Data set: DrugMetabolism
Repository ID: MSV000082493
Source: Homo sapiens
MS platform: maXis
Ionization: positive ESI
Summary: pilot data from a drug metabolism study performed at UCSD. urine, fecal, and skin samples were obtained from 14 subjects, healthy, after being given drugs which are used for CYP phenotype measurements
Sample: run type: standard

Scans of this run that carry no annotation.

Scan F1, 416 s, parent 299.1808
233.9488|100, 107.9721|89, 241.1418|68, 90.9754|65, 257.1524|62

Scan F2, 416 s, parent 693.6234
675.5931|100, 439.3111|99, 136.0477|45, 691.9691|43, 677.6074|42, 126.0527|40, 630.9634|40, 653.0125|40, 385.8130|39, 224.0135|37, 282.7993|37, 382.9948|37, 409.7359|37, 259.9603|36, 119.0835|34, 422.2410|34, 107.9638|33, 185.0124|33, 354.8757|33, 546.8453|33, 270.8106|30, 280.8763|30, 422.1331|30, 445.8749|30, 506.1428|30, 329.2418|29, 676.6088|29, 251.2445|28

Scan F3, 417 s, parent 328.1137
326.0965|100, 328.1108|89, 214.1453|12, 296.0461|11, 261.8935|10, 313.0946|8, 296.1852|8, 227.0281|8, 316.0836|7, 251.8513|7, 255.1257|7, 305.9738|7, 233.8893|7, 254.0919|7, 311.0912|7, 245.8792|6, 280.1066|6, 291.1169|6, 212.0817|6, 263.8922|6, 80.9462|6, 213.0845|6, 120.0814|6, 235.9001|6, 128.9606|5, 262.8987|5, 171.8936|5, 282.9025|4

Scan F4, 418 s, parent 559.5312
281.9713|100, 97.0640|90, 470.0459|84, 198.8606|80, 181.0541|75, 248.9112|75, 125.0911|73, 186.9511|71, 556.5533|71, 308.9125|69, 90.9767|67, 209.2236|67, 233.9140|67, 188.9984|65, 330.8465|65, 556.5075|63, 492.9877|61, 165.9267|59, 82.9449|53, 200.8690|53, 518.9955|53, 224.9442|51, 255.0162|51, 325.1239|49, 357.9455|49, 476.0368|47, 488.8077|45, 557.7122|43

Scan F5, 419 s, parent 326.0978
326.0971|100, 311.0783|44, 80.9482|15, 261.9037|13, 295.1326|13, 130.0237|11, 269.1207|10, 244.8885|9, 140.0799|9, 158.9654|9, 198.8607|8, 275.3319|8, 82.9471|8, 146.9134|8, 290.1111|7, 253.0786|7, 296.0608|7, 312.0736|7, 320.0871|7, 149.0226|6, 258.0475|5, 238.8814|5

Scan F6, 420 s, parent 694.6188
694.6179|100, 675.5947|26, 352.8609|19, 581.0345|18, 396.2487|17, 409.9288|17, 534.9163|17, 676.5899|17, 166.0816|16, 663.2559|15, 553.2378|14, 634.2870|14, 651.0745|14, 421.0490|14, 394.7296|13, 372.8856|13, 221.0598|12, 258.9599|12, 310.8687|12, 365.2251|12, 373.8246|12, 636.3567|12, 262.9202|12, 416.9460|12, 475.0165|12, 691.3886|12, 423.1715|11, 691.4644|11

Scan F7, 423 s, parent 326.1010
326.0980|100, 296.0482|26, 311.0734|22, 312.0772|12, 314.0902|12, 279.8975|9, 80.9451|8, 234.9062|7, 222.8647|7, 242.0487|7, 140.0687|7, 161.0719|7, 209.0899|6, 227.1172|6, 268.0688|6, 281.9635|6, 295.1272|6, 266.1688|6, 90.9758|6, 190.9773|6, 237.0847|5, 230.8600|5, 263.8929|5, 172.9472|5, 176.9727|5, 217.8884|5, 243.8835|5, 245.8838|5

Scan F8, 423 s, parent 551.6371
551.6315|100, 80.9476|22, 222.9625|10, 198.8572|9, 184.9771|8, 276.9597|8, 298.3474|8, 509.8316|8, 423.2267|8, 258.9332|8, 357.1405|8, 339.2564|7, 140.9050|7, 136.0465|7, 411.0940|7, 427.2033|7, 170.0372|6, 489.9865|6, 240.9426|6, 331.1617|6, 234.1243|6, 294.9472|6, 487.0039|6, 485.8217|6, 276.7955|5, 341.2232|5, 361.0254|5, 226.9522|5

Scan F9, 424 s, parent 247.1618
124.0882|100, 125.0886|15, 162.0163|8, 235.9071|8, 148.0849|7, 129.9410|7, 212.0616|5, 115.9686|5, 228.2333|5, 206.1469|5, 198.1264|5, 205.9306|4, 240.8718|4

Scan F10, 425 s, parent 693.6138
693.6118|100, 691.4601|11, 286.9886|10, 675.6007|9, 156.9580|9, 320.1113|9, 520.8283|8, 334.8127|8, 440.3107|8, 317.9034|8, 690.5060|7, 690.7467|7, 431.3393|7, 461.7938|7, 392.9032|7, 676.6060|7, 165.9108|7, 306.8626|7, 677.6542|7, 294.9483|6, 300.9843|6, 301.9079|6, 365.2498|6, 691.8599|6, 437.1995|6, 557.4003|6, 330.9561|6, 351.8260|6

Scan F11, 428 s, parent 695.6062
693.6120|100, 675.6120|31, 693.5562|12, 676.6122|11, 528.8189|9, 439.3057|8, 98.9191|7, 447.1106|7, 344.7747|7, 345.1041|7, 450.8022|7, 240.9615|6, 324.7824|6, 500.8819|6, 157.0098|6, 469.0602|6, 80.9453|6, 263.0955|6, 487.3846|6, 381.3026|6, 632.9779|6, 217.9226|5, 366.8513|5, 381.2491|5, 433.1612|5, 693.3885|5, 184.8859|5, 412.9136|5

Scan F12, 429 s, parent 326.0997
326.0998|100, 311.0695|17, 150.0925|14, 296.0514|12, 312.0671|11, 295.1357|10, 263.9047|10, 261.9014|10, 284.3041|8, 243.8854|7, 158.9715|6, 251.9590|6, 246.8849|6, 90.9767|6, 203.8758|6, 288.9380|5, 132.9858|5, 283.1192|5, 313.0886|5, 197.8893|5, 302.9676|5, 152.0239|4, 253.1078|4, 297.0416|4, 269.1303|4, 324.3302|4, 245.8787|4, 314.0919|4

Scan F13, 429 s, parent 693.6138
693.6141|100, 675.6037|25, 690.5237|13, 80.9450|9, 676.6027|9, 226.9567|8, 353.2020|8, 469.0028|7, 497.9569|7, 691.4506|7, 465.2768|7, 299.9723|7, 448.7898|7, 636.1259|7, 467.7965|7, 499.9612|7, 677.5732|6, 219.0592|6, 253.1756|6, 339.2842|6, 613.2243|6, 677.6108|6, 282.8083|6, 439.2317|6, 415.0953|5, 450.9467|5, 650.9649|5, 336.7717|5

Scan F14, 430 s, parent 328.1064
326.1019|100, 314.0889|39, 294.1212|30, 311.0810|26, 282.1280|18, 148.9818|16, 205.0700|16, 278.0857|16, 244.0841|15, 326.2082|15, 254.0978|14, 298.0495|14, 313.0852|14, 139.9893|14, 304.6923|13, 201.0133|13, 296.0549|13, 158.9598|12, 295.1438|12, 82.9450|11, 261.9030|11, 326.3873|11, 90.9756|11, 203.9821|11, 265.0923|11, 107.9646|10, 269.1323|10, 270.1325|10

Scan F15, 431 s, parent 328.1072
328.1116|100, 326.0975|84, 280.1120|21, 296.0516|18, 311.0727|15, 255.1158|13, 271.1162|8, 90.9733|7, 283.1334|7, 314.1048|7, 269.1299|7, 312.0689|7, 115.9604|6, 313.1064|6, 133.9825|6, 138.0924|6, 150.0212|6, 244.0340|6, 299.0652|6, 229.1097|6, 182.0749|5, 281.1162|5, 196.0928|4, 290.1032|4, 271.0870|4, 268.7203|4, 315.1017|3

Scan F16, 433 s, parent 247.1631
124.0867|100, 80.9465|23, 125.0864|11, 189.1154|11, 206.1441|10, 194.8675|5, 132.9855|5, 205.9660|4, 176.8587|3, 151.0749|3

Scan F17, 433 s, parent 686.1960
225.0435|100, 569.4026|92, 140.0718|68, 684.2023|64, 362.0121|57, 430.0904|57, 355.0800|56, 461.1175|55, 361.0333|53, 256.9113|51, 257.9558|51, 432.0937|51, 450.7316|51, 638.9710|51, 644.9576|51, 107.9650|49, 640.8645|48, 222.0828|47, 286.8416|47, 164.2057|45, 313.9393|45, 447.7436|45, 187.9938|44, 663.4561|44, 221.0771|43, 282.0506|43, 356.0648|43, 403.1812|43

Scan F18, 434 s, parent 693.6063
693.6102|100, 675.5950|18, 439.3129|15, 280.0898|11, 218.9210|9, 195.1076|8, 496.9550|8, 255.0979|8, 588.1143|8, 380.7405|7, 572.9218|7, 325.1549|7, 340.9200|7, 461.8089|7, 296.8691|7, 351.8409|7, 691.6389|7, 574.9092|7, 451.7779|6, 358.9109|6, 611.1258|6, 365.9639|6, 396.9159|6, 654.3283|6, 676.6165|6, 224.9367|5, 679.5955|5, 690.5999|5

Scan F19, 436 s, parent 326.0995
326.0998|100, 311.0761|12, 158.9637|9, 296.0507|9, 90.9768|6, 80.9475|5, 270.0917|5, 310.0699|5, 313.0822|5, 109.1024|4, 147.0555|4, 153.0284|4, 235.9119|4, 120.9862|4, 241.0379|4, 190.9016|4, 233.1324|4, 206.8944|3, 268.0571|3, 270.1405|3, 302.0018|3, 252.1115|3, 261.9009|3, 280.1161|3, 308.9609|3, 179.1067|3, 240.0904|3, 190.0440|3

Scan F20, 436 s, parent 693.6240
693.6168|100, 437.1971|13, 439.3343|11, 397.8671|9, 676.8576|8, 327.9666|7, 430.9296|7, 452.6750|7, 381.4375|7, 634.1570|6, 675.5887|6, 140.0667|6, 251.0029|6, 410.8685|6, 449.0080|6, 604.8254|6, 498.6787|6, 233.9174|5, 347.1226|5, 350.9451|5, 376.8521|5, 622.4218|5, 242.9137|5, 233.9659|5, 322.8201|5, 379.0942|5, 572.0680|5, 626.7899|5

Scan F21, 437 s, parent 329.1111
327.0966|100, 147.0742|58, 136.0468|54, 313.0857|52, 327.2012|52, 183.9957|48, 326.0968|48, 327.3957|48, 199.0135|46, 297.1297|43, 270.1169|41, 182.0669|40, 231.0285|37, 242.1214|36, 323.3137|36, 281.1255|35, 180.0515|31, 299.0677|31, 287.0049|27, 240.8710|24, 315.1171|24, 279.1051|22, 295.1290|22

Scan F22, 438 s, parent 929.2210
929.2245|100, 429.0928|20, 884.8608|17, 372.1150|14, 415.0449|12, 507.0259|11, 258.9480|11, 224.8871|10, 317.8765|10, 369.8661|10, 409.1738|10, 299.8768|9, 457.1640|9, 862.8844|9, 208.9948|9, 241.0949|9, 300.0768|9, 321.8920|9, 686.4158|9, 890.2320|9, 323.1342|9, 245.9545|8, 448.1207|8, 541.8295|8, 223.0666|8, 328.9300|8, 358.7416|8, 569.1213|8

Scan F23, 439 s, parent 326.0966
326.1013|100, 296.0501|82, 311.0760|44, 312.0791|33, 90.9756|27, 310.0721|20, 297.0555|19, 265.0852|19, 259.1633|16, 80.9499|15, 285.0695|13, 140.9753|13, 268.0513|13, 187.9474|12, 190.9012|11, 134.0665|10, 118.9691|10, 268.8112|10, 281.1207|10, 169.0811|9, 262.8796|9, 281.8926|9, 150.0889|9, 254.1060|9, 190.9941|9, 313.0856|9, 269.1291|8, 324.3200|8

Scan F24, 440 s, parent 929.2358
929.2305|100, 371.0975|18, 372.1027|11, 356.0660|11, 386.8574|8, 445.0978|7, 653.1443|7, 216.9220|7, 917.3415|7, 372.8909|7, 448.1377|7, 465.9016|7, 355.0652|6, 80.9489|6, 116.0825|6, 242.8505|6, 285.0277|6, 700.9833|6, 890.7416|6, 341.0146|5, 924.8845|5, 282.8470|5, 286.0129|5, 862.6599|5, 925.3869|5, 374.1209|5, 414.0440|5, 711.0829|5

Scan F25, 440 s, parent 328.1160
326.0988|100, 328.1139|62, 311.0787|39, 299.0667|30, 285.0726|28, 268.0611|21, 296.0506|19, 314.0913|17, 255.1138|17, 294.1287|16, 312.0839|15, 178.0192|14, 80.9453|13, 151.0973|12, 161.0865|11, 186.1117|11, 241.0324|11, 120.0828|10, 90.9771|10, 165.0253|9, 241.0895|9, 326.3827|9, 150.0928|9, 166.0377|9, 286.0667|9, 235.0536|8, 253.1094|8, 310.0833|8

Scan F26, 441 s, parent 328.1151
328.1138|100, 326.0988|47, 311.0714|15, 190.9068|14, 158.9663|13, 80.9474|11, 296.0536|11, 285.0700|11, 269.1338|10, 297.0590|10, 82.9438|10, 291.1180|10, 326.2824|10, 299.0714|10, 314.0966|9, 120.0825|8, 269.0604|8, 197.0547|8, 310.0724|8, 310.3184|7, 150.0925|6, 265.0912|6, 313.0667|6, 326.3810|6, 90.9765|6, 210.8899|5, 217.1271|5, 248.2688|5

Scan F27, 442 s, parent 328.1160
328.1133|100, 326.0976|100, 314.0930|18, 311.0672|18, 310.0618|15, 280.1114|13, 90.9771|12, 253.1146|11, 115.9628|11, 269.1347|10, 312.0719|10, 226.1107|9, 299.0682|9, 298.0517|9, 296.0464|8, 297.0579|8, 264.8794|7, 240.0585|7, 118.0658|7, 281.1148|7, 326.3406|7, 117.9478|6, 286.0694|6, 129.9311|6, 242.0479|6, 188.0309|6, 298.1502|6, 313.1015|6

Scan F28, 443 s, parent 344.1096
344.1078|100, 80.9469|25, 280.0891|20, 311.1343|14, 226.9405|12, 241.8893|12, 252.0608|11, 266.0408|11, 281.0561|11, 171.0110|11, 271.1080|10, 342.0929|10, 126.9757|10, 138.0552|10, 253.0997|9, 235.0748|9, 311.0394|8, 185.0700|8, 268.1107|8, 278.0978|8, 82.9437|8, 329.0799|8, 201.0811|7, 211.0319|7, 281.1544|7, 309.0600|7, 314.0351|7, 198.0784|6

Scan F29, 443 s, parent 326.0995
326.0981|100, 311.0770|19, 268.0530|18, 80.9480|16, 297.0522|15, 280.1036|14, 296.0494|13, 90.9752|12, 313.0832|11, 158.9650|10, 312.0692|10, 310.0685|9, 285.0694|9, 120.0813|8, 209.0127|8, 299.0647|7, 270.0427|7, 172.0160|7, 295.1379|6, 194.0373|5, 231.7400|5, 297.0922|5, 132.0036|5, 254.1095|5, 215.1113|5, 243.1545|5, 243.8888|5, 283.1491|5

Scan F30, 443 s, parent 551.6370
551.6299|100, 298.3460|58, 299.3530|21, 208.8933|20, 80.9460|17, 158.9645|17, 298.2913|15, 218.9240|14, 382.8783|14, 462.8249|13, 351.1949|11, 422.3310|11, 192.9004|10, 216.9283|10, 225.8819|10, 198.8589|9, 318.8474|9, 357.8857|9, 90.9732|8, 268.9569|8, 383.0501|8, 286.8315|8, 310.8339|8, 107.9655|7, 275.0491|7, 429.7893|7, 536.5649|7, 270.9778|7
